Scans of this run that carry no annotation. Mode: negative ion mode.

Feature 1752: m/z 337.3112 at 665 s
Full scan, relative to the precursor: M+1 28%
337.312 (100%)

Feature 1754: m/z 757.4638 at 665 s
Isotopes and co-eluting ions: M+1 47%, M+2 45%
757.469 (100%)
227.200 (77%)
249.188 (44%)
283.261 (43%)
112.986 (42%)
250.192 (32%)
755.527 (28%)
701.536 (25%)
690.196 (22%)
282.250 (21%)

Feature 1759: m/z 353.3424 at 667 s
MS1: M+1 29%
353.342 (100%)
256.236 (9%)

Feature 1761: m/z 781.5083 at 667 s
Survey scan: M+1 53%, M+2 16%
249.186 (100%)
253.217 (84%)
489.307 (33%)
254.220 (25%)
126.905 (12%)
251.202 (11%)
490.313 (10%)
250.189 (9%)
721.483 (8%)
305.196 (7%)
702.546 (6%)
235.081 (5%)
485.276 (4%)
722.508 (4%)
249.158 (4%)
250.177 (4%)
181.977 (4%)
701.545 (4%)

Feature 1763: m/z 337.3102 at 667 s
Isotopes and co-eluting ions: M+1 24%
337.312 (100%)

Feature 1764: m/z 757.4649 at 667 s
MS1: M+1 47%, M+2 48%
112.985 (100%)
126.905 (44%)
116.930 (43%)
227.205 (42%)
113.035 (21%)
698.628 (20%)
757.461 (20%)

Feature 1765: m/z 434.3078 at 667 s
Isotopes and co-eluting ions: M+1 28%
337.310 (100%)
339.328 (69%)
139.022 (68%)
312.279 (60%)
119.017 (49%)
213.094 (42%)

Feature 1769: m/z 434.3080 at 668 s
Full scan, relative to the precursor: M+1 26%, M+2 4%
312.288 (100%)

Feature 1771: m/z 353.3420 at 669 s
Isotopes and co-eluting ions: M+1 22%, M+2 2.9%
353.342 (100%)

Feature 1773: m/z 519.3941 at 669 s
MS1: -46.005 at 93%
473.384 (100%)
474.388 (27%)
475.382 (10%)
280.927 (4%)

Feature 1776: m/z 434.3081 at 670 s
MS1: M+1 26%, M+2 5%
312.293 (100%)

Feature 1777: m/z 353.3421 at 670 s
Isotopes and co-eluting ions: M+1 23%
353.342 (100%)
306.193 (7%)

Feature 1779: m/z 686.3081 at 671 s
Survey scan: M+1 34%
641.572 (100%)
642.570 (20%)
312.293 (5%)
353.343 (5%)
496.282 (4%)
666.362 (3%)
126.905 (3%)
329.288 (2%)
395.277 (2%)
456.273 (2%)

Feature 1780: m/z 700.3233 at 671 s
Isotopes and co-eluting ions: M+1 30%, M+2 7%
641.572 (100%)
642.575 (30%)
312.290 (6%)

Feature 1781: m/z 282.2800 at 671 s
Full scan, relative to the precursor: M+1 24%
281.252 (100%)

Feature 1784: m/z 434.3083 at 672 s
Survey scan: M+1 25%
312.290 (100%)
337.317 (57%)
374.861 (38%)

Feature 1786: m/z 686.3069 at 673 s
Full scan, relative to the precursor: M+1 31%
641.572 (100%)
642.571 (23%)
312.292 (6%)
126.907 (4%)
628.464 (3%)
353.347 (3%)
643.576 (2%)

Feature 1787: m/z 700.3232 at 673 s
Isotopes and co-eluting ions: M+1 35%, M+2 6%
641.572 (100%)
642.575 (30%)
312.291 (10%)
643.575 (2%)

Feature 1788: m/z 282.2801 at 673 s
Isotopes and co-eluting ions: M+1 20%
221.070 (100%)

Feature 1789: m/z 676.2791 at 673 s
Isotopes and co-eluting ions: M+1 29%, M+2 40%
126.904 (100%)
284.280 (42%)
284.291 (33%)
310.237 (31%)
282.281 (30%)
674.504 (30%)

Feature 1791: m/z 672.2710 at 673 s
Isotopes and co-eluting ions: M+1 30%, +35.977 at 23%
282.280 (100%)
283.283 (22%)
326.269 (3%)
612.325 (2%)

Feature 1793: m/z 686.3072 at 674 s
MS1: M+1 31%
641.573 (100%)
642.574 (29%)
312.288 (9%)
643.587 (3%)
357.279 (3%)
126.906 (3%)
353.345 (3%)

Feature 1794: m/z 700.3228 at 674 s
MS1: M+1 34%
641.572 (100%)
642.573 (29%)
312.290 (15%)
476.274 (2%)
313.294 (2%)
264.993 (2%)
126.905 (2%)

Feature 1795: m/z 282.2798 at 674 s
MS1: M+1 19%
281.248 (100%)

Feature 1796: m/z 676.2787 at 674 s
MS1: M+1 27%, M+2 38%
284.289 (100%)
283.283 (79%)
126.905 (60%)
617.464 (42%)
617.482 (42%)

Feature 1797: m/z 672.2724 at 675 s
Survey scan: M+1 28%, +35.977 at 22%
282.280 (100%)
283.283 (24%)
611.328 (2%)

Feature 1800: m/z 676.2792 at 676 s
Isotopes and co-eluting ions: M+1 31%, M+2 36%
126.904 (100%)
395.078 (42%)
283.283 (30%)

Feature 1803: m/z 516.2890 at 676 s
473.382 (100%)
457.278 (87%)
365.163 (85%)

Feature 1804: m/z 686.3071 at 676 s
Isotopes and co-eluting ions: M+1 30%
641.573 (100%)
642.572 (30%)
312.290 (21%)
476.277 (4%)
313.293 (4%)

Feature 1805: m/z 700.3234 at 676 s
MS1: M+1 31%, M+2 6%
641.572 (100%)
642.576 (26%)
312.290 (18%)
313.295 (4%)
516.289 (3%)
476.274 (3%)
496.280 (2%)

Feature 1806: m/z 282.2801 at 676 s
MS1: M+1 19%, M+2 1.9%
281.244 (100%)

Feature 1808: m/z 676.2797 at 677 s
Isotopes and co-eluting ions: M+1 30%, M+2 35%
617.397 (100%)

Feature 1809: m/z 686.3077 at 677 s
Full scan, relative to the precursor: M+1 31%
641.572 (100%)
642.575 (39%)
312.289 (18%)
111.007 (6%)
516.291 (6%)
357.281 (5%)
517.292 (4%)
313.296 (4%)
659.695 (4%)
456.270 (4%)

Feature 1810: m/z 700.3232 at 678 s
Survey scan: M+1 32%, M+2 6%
641.572 (100%)
642.575 (29%)
312.292 (27%)
476.275 (6%)
313.296 (4%)
126.905 (3%)
313.285 (2%)

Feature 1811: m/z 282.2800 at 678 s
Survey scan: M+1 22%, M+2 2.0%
281.246 (100%)

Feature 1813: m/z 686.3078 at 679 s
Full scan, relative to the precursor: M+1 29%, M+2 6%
641.572 (100%)
642.577 (30%)
312.295 (7%)
624.524 (7%)
313.298 (6%)
456.269 (5%)
625.520 (4%)
417.669 (4%)

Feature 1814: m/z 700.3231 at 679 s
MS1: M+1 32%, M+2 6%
641.572 (100%)
642.576 (25%)
312.292 (24%)
496.278 (4%)
476.274 (4%)
313.297 (3%)
456.271 (3%)
516.287 (2%)
426.275 (2%)

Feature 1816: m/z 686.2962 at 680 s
641.570 (100%)
642.573 (20%)
312.290 (13%)
313.292 (5%)
624.519 (4%)

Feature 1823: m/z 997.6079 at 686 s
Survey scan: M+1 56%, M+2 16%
937.586 (100%)
938.590 (45%)
301.217 (33%)
635.359 (24%)
681.352 (21%)
939.595 (17%)
699.361 (16%)
126.905 (15%)
397.137 (13%)
997.619 (12%)
939.616 (10%)
379.124 (10%)
653.375 (10%)
150.047 (9%)

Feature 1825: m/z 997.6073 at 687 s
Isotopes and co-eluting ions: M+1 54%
937.588 (100%)
397.135 (30%)
938.593 (28%)
301.222 (21%)
939.587 (15%)
126.905 (12%)
635.364 (11%)
653.374 (11%)
997.604 (9%)
681.339 (8%)
379.125 (6%)
255.234 (5%)
302.228 (5%)
699.357 (5%)

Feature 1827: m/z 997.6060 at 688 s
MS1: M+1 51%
937.589 (100%)
938.592 (65%)
939.591 (25%)
997.609 (24%)
397.133 (18%)
379.124 (16%)
301.217 (14%)
301.209 (14%)
635.363 (14%)
126.905 (10%)
681.345 (10%)
653.376 (10%)
179.056 (9%)
699.352 (7%)

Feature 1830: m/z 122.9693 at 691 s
122.970 (100%)

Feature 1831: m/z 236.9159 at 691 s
218.905 (100%)

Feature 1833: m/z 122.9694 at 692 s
122.969 (100%)

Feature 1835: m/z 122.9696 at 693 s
122.970 (100%)

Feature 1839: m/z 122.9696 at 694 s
122.970 (100%)

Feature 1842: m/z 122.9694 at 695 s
122.969 (100%)

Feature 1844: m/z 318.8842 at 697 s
278.870 (100%)

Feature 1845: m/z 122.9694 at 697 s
122.970 (100%)

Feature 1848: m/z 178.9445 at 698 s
158.939 (100%)

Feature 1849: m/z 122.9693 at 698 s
122.970 (100%)

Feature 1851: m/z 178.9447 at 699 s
158.938 (100%)

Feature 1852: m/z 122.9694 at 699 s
122.969 (100%)

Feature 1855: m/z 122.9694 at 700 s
122.969 (100%)

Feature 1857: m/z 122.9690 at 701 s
122.970 (100%)

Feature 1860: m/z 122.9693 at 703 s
122.969 (100%)

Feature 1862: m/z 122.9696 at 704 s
122.969 (100%)

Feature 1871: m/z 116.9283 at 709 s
100.927 (100%)
116.928 (94%)

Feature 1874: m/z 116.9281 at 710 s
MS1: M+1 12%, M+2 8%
116.930 (100%)

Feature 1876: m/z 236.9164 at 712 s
216.910 (100%)

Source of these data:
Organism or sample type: Asparagopsis taxiformis
Mass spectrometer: Bruker timsTOF
Preparation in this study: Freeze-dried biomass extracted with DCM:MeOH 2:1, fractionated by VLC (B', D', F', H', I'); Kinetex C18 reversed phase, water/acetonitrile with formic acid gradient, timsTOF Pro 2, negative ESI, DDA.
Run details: time: Summer; material: gametophyte thalli; sampling year: 2021; month: 8
Study: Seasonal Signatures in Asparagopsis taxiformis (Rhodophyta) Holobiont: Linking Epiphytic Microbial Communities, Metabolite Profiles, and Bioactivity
